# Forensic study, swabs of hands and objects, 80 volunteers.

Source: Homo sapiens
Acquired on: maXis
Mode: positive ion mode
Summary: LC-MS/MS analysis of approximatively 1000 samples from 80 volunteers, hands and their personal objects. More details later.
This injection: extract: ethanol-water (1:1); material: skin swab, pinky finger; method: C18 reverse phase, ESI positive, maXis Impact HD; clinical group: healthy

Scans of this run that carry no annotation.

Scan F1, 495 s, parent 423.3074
MZ,Relative intensity
423.306,1.00
353.304,0.28
355.320,0.11
93.066,0.10
416.283,0.10
175.149,0.09
170.916,0.09
228.264,0.08
147.937,0.08
200.234,0.08
323.262,0.08
421.217,0.08
279.816,0.08
363.431,0.08
133.085,0.08
354.279,0.08
354.315,0.07
132.089,0.07
153.829,0.07
231.161,0.07
94.066,0.07
111.113,0.07
112.125,0.07
207.177,0.07
251.161,0.07
382.376,0.07
385.307,0.07
215.137,0.06
256.300,0.06
403.257,0.06
305.082,0.06
269.188,0.06
143.103,0.06
344.294,0.06
377.326,0.06
395.214,0.06

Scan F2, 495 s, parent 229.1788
MZ,Relative intensity
229.177,1.00
108.048,0.38
90.988,0.33
166.919,0.31
173.148,0.28
118.967,0.25
110.112,0.25
173.014,0.22
167.104,0.18
211.153,0.09

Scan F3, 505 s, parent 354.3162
MZ,Relative intensity
331.298,1.00
354.311,0.95
332.308,0.94
313.288,0.79
113.076,0.63
293.282,0.55
349.313,0.43
99.059,0.43
173.970,0.39
327.287,0.39
99.084,0.38
101.037,0.35
117.077,0.35
187.014,0.35
332.178,0.33
95.017,0.32
286.734,0.32
97.100,0.31
116.984,0.31
154.117,0.31
241.194,0.31
247.197,0.31
145.100,0.31
175.112,0.31
352.180,0.31
159.155,0.30
77.001,0.29
121.105,0.29
316.110,0.29
352.240,0.29
334.414,0.29
189.162,0.28
335.305,0.28
168.138,0.27
326.884,0.27
233.032,0.26

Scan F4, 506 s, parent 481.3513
MZ,Relative intensity
481.356,1.00
479.343,0.47
171.134,0.46
138.929,0.35
479.218,0.33
230.174,0.31
436.409,0.31
113.130,0.29
278.186,0.27
191.177,0.26
441.335,0.26
191.103,0.26
383.280,0.26
314.289,0.25
381.309,0.25
479.496,0.25
340.205,0.25
363.264,0.25
149.131,0.24
294.158,0.24
419.354,0.24
463.337,0.24
441.360,0.23
256.275,0.23
311.185,0.23
478.352,0.23
124.086,0.21
435.348,0.21
461.320,0.21
259.842,0.21
179.072,0.20
479.183,0.20
283.228,0.20
285.182,0.20
297.148,0.20
353.271,0.20

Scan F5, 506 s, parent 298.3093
MZ,Relative intensity
280.162,1.00
257.141,0.78
85.098,0.70
103.071,0.67
183.163,0.65
229.204,0.64
203.182,0.61
243.201,0.60
233.902,0.57
251.911,0.54
256.135,0.54
165.088,0.51
150.133,0.48
265.133,0.45
137.124,0.39
252.872,0.39
291.046,0.37
217.192,0.36
295.017,0.28
163.145,0.20
128.867,0.17

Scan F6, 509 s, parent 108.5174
MZ,Relative intensity
98.514,1.00
86.503,0.41
98.011,0.35
99.732,0.17
98.630,0.05

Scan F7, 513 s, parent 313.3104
MZ,Relative intensity
126.105,1.00
271.156,0.77
143.108,0.62
111.126,0.56
279.245,0.55
163.109,0.54
197.227,0.46
297.183,0.46
203.176,0.42
175.139,0.35
121.097,0.29
103.081,0.23

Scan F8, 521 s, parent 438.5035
MZ,Relative intensity
438.501,1.00
209.132,0.11
231.149,0.10
217.198,0.10
391.217,0.10
163.073,0.10
186.229,0.09
95.090,0.09
295.181,0.08
339.252,0.08
381.659,0.08
213.089,0.08
436.276,0.08
297.250,0.08
385.056,0.08
172.119,0.08
191.180,0.07
243.291,0.07
422.401,0.07
404.324,0.07
405.384,0.07
396.214,0.06
423.406,0.06
280.188,0.06
177.093,0.06
321.331,0.06
214.252,0.06
259.032,0.06
282.803,0.06
436.343,0.06
279.281,0.06
339.340,0.06
268.285,0.05
390.140,0.05
98.105,0.05
264.932,0.05

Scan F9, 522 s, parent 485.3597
MZ,Relative intensity
485.362,1.00
483.405,0.23
205.102,0.05
308.292,0.05
454.137,0.04
321.124,0.04
213.101,0.04
262.067,0.04
330.142,0.04
109.104,0.04
174.083,0.04
175.110,0.04
195.006,0.04
371.180,0.03
340.278,0.03
351.185,0.03
142.984,0.03
407.139,0.03
481.527,0.03
396.159,0.03
451.138,0.03
461.345,0.03
465.368,0.03
483.304,0.03
274.953,0.03
222.142,0.03
301.202,0.03
246.732,0.03
280.905,0.03
300.089,0.03
389.870,0.03
447.275,0.03
284.216,0.03
441.137,0.02
464.198,0.02
425.377,0.02

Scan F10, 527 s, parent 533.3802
MZ,Relative intensity
533.383,1.00
531.375,0.76
489.804,0.52
175.136,0.35
155.093,0.32
280.291,0.28
278.152,0.27
407.162,0.27
296.251,0.26
504.253,0.25
302.729,0.24
375.206,0.24
431.358,0.24
487.833,0.24
275.803,0.24
85.102,0.23
174.064,0.23
333.274,0.23
516.491,0.23
133.080,0.23
241.215,0.23
223.197,0.22
274.165,0.22
422.474,0.22
84.087,0.22
321.156,0.22
373.827,0.22
257.246,0.22
193.120,0.21
487.345,0.21
266.215,0.21
361.315,0.21
530.857,0.21
249.161,0.20
274.797,0.20
303.864,0.20

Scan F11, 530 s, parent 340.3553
MZ,Relative intensity
109.102,1.00
338.346,0.99
169.055,0.96
338.290,0.81
338.114,0.79
206.979,0.78
111.117,0.76
213.194,0.75
287.109,0.75
317.143,0.74
284.293,0.71
185.038,0.69
209.190,0.68
229.237,0.67
322.372,0.67
133.087,0.64
300.251,0.64
297.693,0.57
158.997,0.56
195.180,0.56
293.204,0.56
215.152,0.54
273.057,0.54
128.101,0.53
272.213,0.51
107.087,0.50
139.149,0.50
163.076,0.50
284.132,0.50
142.129,0.42
240.222,0.39
235.070,0.33
251.996,0.26
307.723,0.26

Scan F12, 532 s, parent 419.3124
MZ,Relative intensity
149.021,1.00
127.147,0.85
85.100,0.46
293.180,0.45
167.031,0.35
275.167,0.30
128.150,0.28
150.022,0.26
141.039,0.23
151.094,0.20
294.176,0.20
167.057,0.20
256.048,0.18
84.876,0.17
193.191,0.17
221.126,0.17
171.155,0.17
411.361,0.17
417.297,0.17
216.925,0.16
137.170,0.16
417.253,0.15
417.330,0.15
390.340,0.15
122.035,0.14
129.104,0.14
113.907,0.14
133.087,0.13
159.197,0.13
376.349,0.13
253.133,0.13
375.300,0.13
211.996,0.13
242.101,0.13
236.052,0.12
203.042,0.12

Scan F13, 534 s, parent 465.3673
MZ,Relative intensity
465.366,1.00
447.406,0.45
239.067,0.26
284.859,0.25
123.041,0.22
127.146,0.22
193.092,0.20
81.068,0.19
244.166,0.19
449.475,0.19
99.114,0.18
463.383,0.18
253.874,0.18
283.237,0.18
193.117,0.17
291.209,0.17
158.967,0.16
298.136,0.16
359.206,0.16
409.054,0.16
171.134,0.16
448.396,0.16
169.031,0.15
412.289,0.15
463.308,0.15
165.156,0.15
270.314,0.15
309.203,0.15
372.237,0.15
250.110,0.14
463.422,0.14
160.991,0.14
283.250,0.14
108.079,0.14
447.842,0.14
450.378,0.14

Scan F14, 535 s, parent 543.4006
MZ,Relative intensity
543.401,1.00
541.444,0.29
509.463,0.05
227.123,0.05
539.553,0.05
191.103,0.05
323.190,0.04
535.364,0.04
219.024,0.04
281.171,0.04
190.000,0.04
231.161,0.04
133.078,0.04
265.836,0.04
173.127,0.04
371.165,0.04
301.237,0.04
350.958,0.04
474.040,0.04
185.118,0.03
149.095,0.03
285.242,0.03
312.283,0.03
501.864,0.03
245.133,0.03
257.221,0.03
511.970,0.03
155.076,0.03
151.114,0.03
306.107,0.03
365.134,0.03
413.719,0.03
504.432,0.03
513.171,0.03
523.466,0.03
177.130,0.03

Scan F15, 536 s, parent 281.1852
MZ,Relative intensity
281.184,1.00
247.044,0.64
209.034,0.34
193.018,0.25
85.101,0.25
187.003,0.24
272.188,0.23
148.991,0.23
207.007,0.23
249.049,0.22
208.047,0.22
225.052,0.21
238.976,0.21
189.001,0.21
132.982,0.20
249.089,0.19
207.036,0.19
248.045,0.19
251.051,0.18
144.034,0.17
209.011,0.17
266.154,0.17
175.026,0.16
211.031,0.16
264.066,0.15
213.023,0.15
239.883,0.15
233.045,0.14
246.055,0.14
262.085,0.14
160.110,0.13

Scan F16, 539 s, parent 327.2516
MZ,Relative intensity
327.247,1.00
261.890,0.66
141.990,0.53
158.957,0.37
124.114,0.34
228.185,0.34
219.030,0.32
76.076,0.32
127.107,0.31
235.907,0.31
272.250,0.31
191.001,0.31
284.897,0.31
263.892,0.30
194.870,0.29
260.073,0.29
260.962,0.29
225.108,0.27
262.077,0.27
176.156,0.26
268.840,0.26
288.201,0.25
284.924,0.23
90.976,0.20
286.294,0.20
304.153,0.20
225.028,0.20
279.893,0.20
281.051,0.20
304.989,0.20
198.091,0.19
181.065,0.19
325.231,0.19
310.288,0.18
120.088,0.14

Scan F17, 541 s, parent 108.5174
MZ,Relative intensity
99.512,1.00
106.547,0.37

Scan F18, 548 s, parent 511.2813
MZ,Relative intensity
142.938,1.00
254.247,0.55
226.217,0.29
160.948,0.28
272.257,0.25
282.277,0.21
264.266,0.20
469.338,0.14
154.166,0.13
273.268,0.13
110.032,0.12
111.890,0.12
256.230,0.12
159.115,0.12
189.158,0.11
509.454,0.11
465.393,0.11
492.304,0.11
146.110,0.10
254.308,0.10
490.488,0.10
273.803,0.10
180.805,0.10
191.119,0.10
133.099,0.09
236.226,0.09
107.087,0.09
255.230,0.09
470.314,0.09
490.458,0.09
261.183,0.09
426.792,0.09
470.349,0.08
487.806,0.08
268.259,0.08
283.178,0.08

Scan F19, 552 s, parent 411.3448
MZ,Relative intensity
411.343,1.00
197.135,0.17
95.091,0.16
395.372,0.16
290.162,0.15
168.110,0.15
193.189,0.13
113.064,0.13
216.151,0.13
364.266,0.11
359.275,0.11
173.124,0.11
294.932,0.11
344.321,0.09
200.243,0.09
276.075,0.08
307.110,0.08
225.216,0.07
299.257,0.07
336.137,0.07
191.177,0.07
409.227,0.07
408.010,0.07
119.038,0.06
322.798,0.06
407.946,0.06

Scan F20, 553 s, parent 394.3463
MZ,Relative intensity
394.346,1.00
322.248,0.29
312.211,0.21
392.389,0.17
148.027,0.17
199.145,0.17
293.218,0.16
185.011,0.15
379.295,0.14
135.118,0.14
90.976,0.13
137.129,0.13
281.212,0.12
226.947,0.12
375.294,0.12
377.327,0.12
215.184,0.12
377.265,0.12
387.171,0.12
101.065,0.12
323.266,0.11
349.207,0.11
187.148,0.11
154.056,0.11
337.187,0.11
324.013,0.10
162.932,0.10
220.206,0.10
257.840,0.10
269.104,0.10
213.116,0.10
256.963,0.10
315.094,0.10
202.033,0.09
283.172,0.09
324.257,0.09

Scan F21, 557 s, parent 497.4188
MZ,Relative intensity
497.414,1.00
495.422,0.18
365.152,0.13
195.090,0.12
495.596,0.12
87.046,0.12
206.754,0.11
495.545,0.11
226.944,0.11
158.964,0.10
405.122,0.10
149.059,0.10
439.483,0.10
381.781,0.10
137.029,0.09
267.974,0.09
297.259,0.09
454.423,0.09
394.371,0.09
97.100,0.09
203.126,0.09
255.252,0.09
267.275,0.09
254.247,0.08
127.145,0.08
475.311,0.08
155.008,0.08
418.356,0.08
419.007,0.08
85.098,0.07
143.070,0.07
233.116,0.07
489.818,0.07
133.945,0.07
226.209,0.07
254.272,0.07

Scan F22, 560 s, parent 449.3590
MZ,Relative intensity
449.356,1.00
149.021,0.51
447.333,0.36
141.163,0.35
85.103,0.20
141.183,0.19
150.020,0.18
226.213,0.18
143.172,0.17
227.066,0.17
99.037,0.17
142.160,0.17
199.239,0.17
299.002,0.16
113.136,0.15
289.170,0.15
107.963,0.14
258.015,0.14
337.225,0.14
113.096,0.14
165.118,0.14
149.041,0.14
99.118,0.13
160.978,0.13
167.033,0.12
298.102,0.11
263.040,0.11
447.661,0.10
151.036,0.08
256.284,0.08
447.283,0.08
307.193,0.07
310.887,0.07
441.855,0.06
307.256,0.05
311.290,0.05

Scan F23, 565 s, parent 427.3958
MZ,Relative intensity
427.391,1.00
409.386,0.53
123.118,0.45
107.087,0.31
159.110,0.30
165.087,0.30
425.279,0.29
388.219,0.28
85.098,0.27
166.106,0.27
133.060,0.27
135.118,0.27
384.184,0.26
93.062,0.25
227.021,0.25
385.252,0.25
109.115,0.24
352.353,0.22
410.400,0.22
177.160,0.22
221.198,0.22
409.380,0.22
121.099,0.22
161.136,0.22
110.101,0.21
306.988,0.21
390.907,0.21
138.138,0.21
203.182,0.21
205.193,0.21
233.990,0.21
191.023,0.20
386.181,0.20
165.131,0.19
261.257,0.19
271.113,0.19

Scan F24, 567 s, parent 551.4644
MZ,Relative intensity
551.465,1.00
533.482,0.10
356.293,0.09
321.288,0.09
166.093,0.08
83.087,0.08
466.166,0.08
133.083,0.08
267.960,0.08
396.266,0.08
269.289,0.07
331.325,0.07
142.951,0.07
338.195,0.07
337.136,0.07
548.620,0.07
529.004,0.07
549.628,0.07
257.246,0.06
437.308,0.06
548.445,0.06
77.102,0.06
466.209,0.06
310.239,0.06
355.282,0.06
549.442,0.06
243.229,0.06
355.944,0.06

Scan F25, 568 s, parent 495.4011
MZ,Relative intensity
495.400,1.00
144.070,0.12
336.811,0.12
479.414,0.11
457.337,0.11
340.011,0.10
147.111,0.10
427.199,0.10
492.300,0.10
380.720,0.09
174.784,0.09
265.256,0.09
347.678,0.09
426.797,0.09
239.086,0.09
489.820,0.09
491.317,0.09
137.056,0.08
269.299,0.08
492.552,0.08
493.230,0.08
224.247,0.08
264.302,0.08
318.788,0.08
492.366,0.08
139.103,0.08
244.216,0.08
447.199,0.07
244.794,0.07
246.814,0.07
493.324,0.07
493.357,0.07
226.952,0.07
443.336,0.07
361.150,0.07
475.448,0.07

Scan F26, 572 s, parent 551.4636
MZ,Relative intensity
551.464,1.00
299.249,0.21
527.992,0.21
149.102,0.15
143.102,0.15
538.510,0.14
548.425,0.14
330.818,0.14
312.252,0.13
378.879,0.13
531.828,0.13
544.329,0.13
548.656,0.13
113.132,0.12
193.200,0.12
249.921,0.12
299.301,0.12
308.285,0.12
166.883,0.12
549.604,0.12
548.458,0.12
549.437,0.12
285.249,0.12
549.559,0.12
196.065,0.11
348.887,0.11
492.463,0.11
142.936,0.11
226.210,0.11
285.286,0.11
313.289,0.11
513.275,0.11
514.424,0.11
549.400,0.11
297.189,0.10
300.254,0.10

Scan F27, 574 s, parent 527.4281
MZ,Relative intensity
527.426,1.00
525.577,0.20
243.183,0.16
304.229,0.16
187.042,0.14
285.263,0.13
490.481,0.13
283.282,0.13
507.421,0.13
524.620,0.13
226.220,0.12
226.956,0.12
76.877,0.12
255.247,0.12
254.249,0.12
282.316,0.12
330.197,0.12
457.380,0.12
272.258,0.11
207.045,0.11
338.214,0.11
282.288,0.11
178.106,0.11
524.443,0.10
283.343,0.10
294.926,0.10
310.317,0.10
525.413,0.10
481.423,0.10
211.009,0.09
524.520,0.09
525.276,0.09
300.279,0.09
303.218,0.09
263.128,0.08
349.333,0.08

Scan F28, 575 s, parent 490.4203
MZ,Relative intensity
490.420,1.00
226.213,0.12
488.348,0.07
352.912,0.06
487.396,0.06
240.234,0.06
275.035,0.05
432.267,0.05
450.821,0.05
143.069,0.05
184.076,0.05
254.144,0.05
447.274,0.05
244.231,0.05
482.146,0.05
226.967,0.05
197.157,0.04
253.105,0.04
488.825,0.04
175.033,0.04
446.786,0.04
248.189,0.04
249.193,0.04
488.158,0.04
242.906,0.04
354.883,0.04
190.016,0.04
449.387,0.04
487.319,0.03
239.144,0.03
428.329,0.03
447.350,0.03
482.238,0.03
179.821,0.03
305.127,0.03
419.977,0.03

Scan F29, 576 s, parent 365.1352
MZ,Relative intensity
365.139,1.00
226.948,0.72
133.087,0.40
177.130,0.30
253.064,0.29
149.022,0.29
158.956,0.29
347.270,0.29
306.034,0.28
162.911,0.27
160.971,0.26
176.972,0.25
205.087,0.25
319.192,0.25
272.164,0.25
363.309,0.25
323.923,0.19
228.951,0.15
363.201,0.13

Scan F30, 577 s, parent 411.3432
MZ,Relative intensity
411.339,1.00
337.398,0.27
90.976,0.24
129.145,0.23
409.307,0.20
87.977,0.19
116.047,0.19
225.081,0.19
175.958,0.18
409.263,0.18
211.120,0.17
389.128,0.17
395.324,0.17
409.190,0.16
238.063,0.15
243.933,0.15
164.924,0.14
409.223,0.14
297.940,0.14
343.229,0.14
169.171,0.13
247.191,0.13
341.268,0.13
96.982,0.11
217.133,0.10
365.871,0.09
217.218,0.08
409.343,0.08
217.054,0.07
288.711,0.05
352.341,0.04

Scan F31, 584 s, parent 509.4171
MZ,Relative intensity
509.420,1.00
507.427,0.63
153.080,0.41
308.819,0.32
499.840,0.29
507.280,0.29
89.056,0.28
211.112,0.28
251.164,0.28
507.382,0.28
158.962,0.26
288.181,0.26
507.528,0.25
226.216,0.25
451.235,0.25
507.876,0.24
371.153,0.23
440.277,0.23
470.393,0.23
447.169,0.23
506.327,0.23
507.312,0.23
461.362,0.22
471.105,0.22
264.871,0.21
480.868,0.19
287.168,0.19
441.299,0.19
469.379,0.19
337.340,0.18
489.806,0.18
369.107,0.18
471.122,0.16
471.205,0.16
286.331,0.13
465.796,0.13

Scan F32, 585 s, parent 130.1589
MZ,Relative intensity
130.157,1.00
111.019,0.16
116.967,0.10
124.026,0.05
111.086,0.03

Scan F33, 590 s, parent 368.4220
MZ,Relative intensity
368.424,1.00
147.117,0.20
366.143,0.18
243.214,0.13
200.932,0.12
135.122,0.11
125.128,0.10
161.129,0.10
111.113,0.09
145.100,0.09
333.190,0.09
95.085,0.09
266.046,0.09
127.149,0.08
208.871,0.08
219.206,0.08
195.961,0.07
147.017,0.07
179.173,0.07
216.916,0.07
350.280,0.07
300.216,0.07
320.860,0.07
233.224,0.06
215.172,0.06
96.919,0.06
101.063,0.06

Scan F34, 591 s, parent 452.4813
MZ,Relative intensity
452.475,1.00
146.906,0.32
200.228,0.26
101.091,0.25
168.033,0.25
367.112,0.24
130.170,0.23
200.200,0.22
242.919,0.22
407.359,0.21
450.412,0.21
202.098,0.21
319.178,0.21
297.289,0.20
239.101,0.19
239.080,0.18
282.299,0.18
413.258,0.18
232.911,0.17
205.144,0.16
245.993,0.16
216.916,0.15
337.102,0.14
414.285,0.14
226.949,0.14
423.124,0.14
228.242,0.12
193.056,0.12
176.927,0.07
227.048,0.02

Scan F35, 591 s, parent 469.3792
MZ,Relative intensity
469.377,1.00
466.539,0.35
467.544,0.33
423.271,0.17
234.069,0.16
433.185,0.15
205.104,0.15
467.398,0.14
172.116,0.13
116.049,0.13
271.322,0.12
283.275,0.12
103.075,0.11
333.945,0.11
216.916,0.11
462.148,0.11
324.184,0.11
242.281,0.10
200.954,0.10
337.051,0.09
419.806,0.09
254.841,0.09
214.252,0.08
313.997,0.08
337.106,0.08
203.091,0.08
175.104,0.08
287.176,0.07
467.363,0.07
173.113,0.06

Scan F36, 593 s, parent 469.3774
MZ,Relative intensity
469.384,1.00
467.528,0.31
467.444,0.25
466.529,0.24
116.049,0.22
233.904,0.19
257.925,0.19
226.955,0.19
216.939,0.18
271.325,0.18
214.997,0.16
466.714,0.16
200.960,0.16
218.923,0.15
149.053,0.15
288.173,0.15
467.167,0.15
240.924,0.15
287.176,0.15
434.737,0.15
434.277,0.14
226.862,0.14
135.002,0.13
286.031,0.13
405.171,0.13
462.562,0.13
98.099,0.12
308.197,0.12
434.116,0.12
106.867,0.11
237.119,0.10
190.062,0.10
402.801,0.10
467.367,0.10
462.972,0.09
466.401,0.09

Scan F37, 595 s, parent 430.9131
MZ,Relative intensity
226.952,1.00
158.965,0.27
90.976,0.16
159.961,0.15
232.193,0.12
226.981,0.12
311.329,0.11
202.090,0.11
227.949,0.11
362.931,0.11
220.087,0.10
249.112,0.10
160.963,0.09
429.314,0.09
260.304,0.08
329.096,0.07
428.297,0.07
139.873,0.07
311.279,0.07
429.211,0.07
172.795,0.06
225.028,0.06
294.001,0.06
294.943,0.06
363.909,0.06
427.092,0.06
385.174,0.06
118.941,0.05
158.890,0.05
227.027,0.04
228.098,0.04
111.078,0.03
295.298,0.03
264.118,0.03
428.499,0.03
424.156,0.02

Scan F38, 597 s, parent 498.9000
MZ,Relative intensity
226.952,1.00
158.963,0.92
362.930,0.33
90.977,0.23
497.389,0.14
294.942,0.14
479.317,0.13
339.084,0.13
129.041,0.13
496.339,0.13
306.887,0.13
207.950,0.12
255.108,0.12
399.211,0.12
431.920,0.12
495.833,0.12
497.301,0.12
363.920,0.11
430.915,0.11
476.454,0.11
365.321,0.11
482.277,0.11
493.284,0.11
228.942,0.10
359.866,0.10
362.979,0.10
365.096,0.10
252.881,0.10
434.784,0.10
456.987,0.10
227.941,0.10
274.811,0.10
289.160,0.09
453.302,0.09
331.223,0.09
386.853,0.09

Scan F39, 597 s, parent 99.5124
MZ,Relative intensity
97.009,1.00
88.005,0.74
98.006,0.62
78.997,0.47
97.030,0.41
96.008,0.34
89.004,0.32
80.942,0.16

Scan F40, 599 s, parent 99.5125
MZ,Relative intensity
97.009,1.00
98.008,0.58
87.003,0.41
97.027,0.36
88.023,0.31
89.005,0.31
79.016,0.25
90.004,0.19
86.897,0.18
96.010,0.15
88.004,0.14
